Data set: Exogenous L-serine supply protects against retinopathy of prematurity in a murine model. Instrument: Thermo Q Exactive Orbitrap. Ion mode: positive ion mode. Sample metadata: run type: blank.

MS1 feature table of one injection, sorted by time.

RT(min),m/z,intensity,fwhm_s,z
6.25,146.9484,1.5e4,23,-
6.25,174.1120,8.5e3,51,-
6.25,157.0855,6.7e3,7,-
6.25,212.8964,6.6e3,26,-
6.25,251.0883,5.8e3,9,-
6.25,231.0537,5.7e3,13,-
6.28,396.9151,2.3e4,181,-
6.28,146.9473,1.7e4,43,-
6.28,273.0392,1.2e4,109,-
6.28,138.1275,1.1e4,25,-
6.28,122.0081,7.9e3,11,-
6.28,390.9631,5.8e3,16,-
6.32,139.0751,8.9e3,48,-
6.32,111.0805,7.6e3,16,-
6.32,219.1333,6.9e3,32,-
6.34,345.0967,1.1e4,187,-
6.34,420.9515,9.9e3,156,-
6.34,229.1540,7.6e3,32,-
6.34,200.0078,6.8e3,75,-
6.34,147.0841,6.5e3,22,-
6.34,591.4954,6.5e3,20,-
6.34,420.3179,6.3e3,28,-
6.34,421.3344,6.1e3,51,-
6.37,145.0968,4.4e4,9,-
6.37,170.0919,4.3e4,7,-
6.37,129.0658,4.1e4,7,-
6.37,99.0669,3.6e4,5,-
6.37,153.0766,3.3e4,8,-
6.37,142.0609,3.1e4,9,-
6.37,123.0665,3.1e4,5,-
6.37,167.0923,3.1e4,7,-
6.37,87.0921,2.7e4,8,-
6.37,115.0503,2.7e4,11,-
6.37,99.0920,2.6e4,5,-
6.37,72.0450,2.3e4,5,-
6.37,147.0760,2.3e4,8,-
6.37,102.0552,2.1e4,9,-
6.37,114.0551,2.1e4,28,-
6.37,143.0813,2.0e4,7,-
6.37,117.1022,2.0e4,5,-
6.37,125.0902,1.9e4,341,-
6.37,184.1075,1.8e4,5,-
6.37,133.0616,1.7e4,8,-
6.37,150.1022,1.4e4,11,-
6.37,187.0034,1.4e4,5,-
6.37,213.1260,1.3e4,5,-
6.37,141.1020,1.1e4,81,-
6.37,208.1177,9.3e3,23,-
6.37,69.0453,9.0e3,40,-
6.37,227.1131,7.6e3,13,-
6.37,88.4352,6.5e3,95,-
6.39,145.0140,3.7e4,20,-
6.39,371.1617,1.5e4,66,-
6.39,243.0831,1.4e4,23,-
6.39,84.4275,7.0e3,27,-
6.39,372.1491,6.5e3,23,-
6.39,225.0938,6.1e3,24,-
6.41,140.9854,8.9e3,12,-
6.41,212.1638,6.3e3,75,-
6.43,365.0476,2.0e4,180,-
6.43,183.0758,1.1e4,24,-
6.43,111.0805,7.2e3,18,-
6.43,308.0259,7.0e3,61,-
6.43,141.0292,6.2e3,14,-
6.46,350.0770,8.6e3,97,-
6.46,262.1641,7.0e3,23,-
6.46,203.0907,6.6e3,18,-
6.46,121.1012,6.0e3,41,-
6.48,144.9505,3.8e4,19,-
6.48,224.0479,6.8e3,98,-
6.48,158.0808,5.8e3,16,-
6.50,388.3410,5.9e3,7,-
6.50,124.0757,5.7e3,27,-
6.52,339.3442,1.7e4,528,-
6.52,350.0727,5.9e3,12,-
6.54,357.1460,1.6e4,182,-
6.54,128.9534,1.3e4,43,-
6.54,282.0510,9.2e3,45,-
6.54,200.1832,6.0e3,32,-
6.57,359.0246,1.2e4,72,-
6.57,78.9847,6.8e3,61,-
6.57,83.0496,6.3e3,74,-
6.59,125.0960,7.0e3,44,-
6.59,155.1063,6.1e3,13,-
6.59,228.1951,6.0e3,18,-
6.61,342.9741,8.1e3,94,-
6.61,316.2837,7.0e3,67,-
6.61,215.1384,5.7e3,23,-
6.64,252.9964,7.2e3,127,-
6.64,680.4789,6.7e3,36,-
6.64,279.2309,6.6e3,13,-
6.64,263.0811,5.7e3,13,-
6.66,137.0819,5.2e4,5,-
6.66,128.0818,2.5e4,5,-
6.66,151.0976,2.4e4,7,-
6.66,156.0764,2.3e4,5,-
6.66,99.0669,1.9e4,5,-
6.66,195.0870,1.4e4,17,-
6.66,164.0815,1.0e4,12,-
6.66,150.0658,8.8e3,15,-
6.66,120.0557,8.1e3,18,-
6.66,166.0718,7.5e3,13,-
6.66,151.0611,7.3e3,15,-
6.66,172.1327,6.6e3,28,-
6.66,147.0549,6.3e3,39,-
6.66,105.0701,5.6e3,63,-
6.70,130.1326,3.9e4,7,-
6.70,159.1568,6.8e3,20,-
6.70,221.7268,6.1e3,59,-
6.70,133.0759,6.0e3,31,-
6.73,130.1854,4.5e4,13,1
6.73,131.1560,1.2e4,16,-
6.73,187.0034,6.0e3,13,-
6.73,150.0579,6.0e3,8,-
6.73,127.1229,5.8e3,28,-
6.75,102.0665,4.1e4,7,-
6.75,89.0714,4.0e4,5,-
6.75,128.0818,3.4e4,5,-
6.75,137.0819,3.3e4,5,-
6.75,89.0350,3.1e4,5,-
6.75,116.0819,2.4e4,9,-
6.75,131.0813,2.2e4,15,-
6.75,141.0768,2.1e4,13,-
6.75,103.0868,1.9e4,9,-
6.75,156.0763,1.9e4,7,-
6.75,131.1650,1.0e4,8,-
6.79,152.1066,8.3e3,75,-
6.79,189.0402,7.9e3,139,-
6.79,187.1071,7.1e3,22,-
6.79,177.0573,6.9e3,51,-
6.79,167.0366,5.8e3,20,-
6.81,144.9510,3.4e4,17,-
6.81,146.9484,1.6e4,13,-
6.81,150.0546,1.1e4,21,-
6.81,343.1304,6.4e3,36,-
6.81,182.1170,5.6e3,25,-
6.84,149.0917,3.1e4,15,-
6.84,388.3410,5.9e3,16,-
6.84,356.2898,5.6e3,56,-
6.86,132.0653,1.9e4,19,-
6.86,118.0320,1.0e4,113,-
6.86,174.1273,9.2e3,256,-
6.86,166.0495,8.2e3,53,-
6.86,103.0392,7.1e3,12,-
6.86,228.1700,7.1e3,21,-
6.86,172.1690,6.0e3,41,-
6.88,122.0585,7.7e3,13,-
6.88,150.0263,6.7e3,33,-
6.88,114.1134,6.7e3,48,-
6.88,188.0314,6.5e3,31,-
6.88,143.0813,6.2e3,9,-
6.88,148.0389,5.9e3,11,-
6.88,181.1217,5.7e3,61,-
6.90,145.0133,3.8e4,9,-
6.90,165.0752,1.2e4,20,-
6.92,292.0740,7.6e3,82,-
6.92,127.0752,6.8e3,75,-
6.92,140.0105,6.4e3,48,-
6.92,313.2727,5.6e3,28,-
6.95,283.0111,6.6e3,17,-
6.97,331.0630,2.2e4,172,-
6.97,351.0704,7.8e3,147,-
6.97,350.0726,7.1e3,13,-
6.97,135.1013,6.1e3,20,-
6.97,150.0658,5.6e3,37,-
6.99,182.1017,9.4e3,16,-
6.99,147.0841,6.7e3,25,-
6.99,84.4279,6.5e3,17,-
6.99,171.1123,6.1e3,21,-
7.01,145.0141,3.2e4,7,-
7.01,185.1167,9.2e3,69,-
7.01,247.1079,7.5e3,21,-
7.01,323.1623,6.4e3,33,-
7.01,279.2309,6.2e3,7,-
7.01,150.0782,6.0e3,9,-
7.06,127.1229,6.1e3,9,-
7.08,631.8029,7.8e3,9,-
7.08,78.3367,6.3e3,19,-
7.10,137.0456,2.0e4,15,-
7.10,140.0339,1.2e4,23,-
7.10,352.9081,9.2e3,181,-
7.10,388.3409,5.9e3,28,-
7.10,125.0596,5.6e3,13,-
7.15,124.0756,5.7e3,39,-
7.17,87.0558,3.6e4,5,-
7.17,117.0659,3.6e4,11,-
7.17,137.0819,3.0e4,5,-
7.17,128.0817,2.5e4,8,-
7.17,99.0668,2.0e4,9,-
7.17,183.0758,1.5e4,16,-
7.17,174.0869,9.1e3,9,-
7.17,133.0624,6.6e3,11,-
7.17,69.0453,6.2e3,17,-
7.19,142.0861,1.4e4,59,-
7.19,150.1448,1.3e4,13,-
7.19,133.1050,8.9e3,23,-
7.19,134.0810,6.1e3,13,-
7.19,309.2261,6.0e3,15,-
7.21,122.1050,1.7e4,20,-
7.21,751.5648,1.0e4,295,-
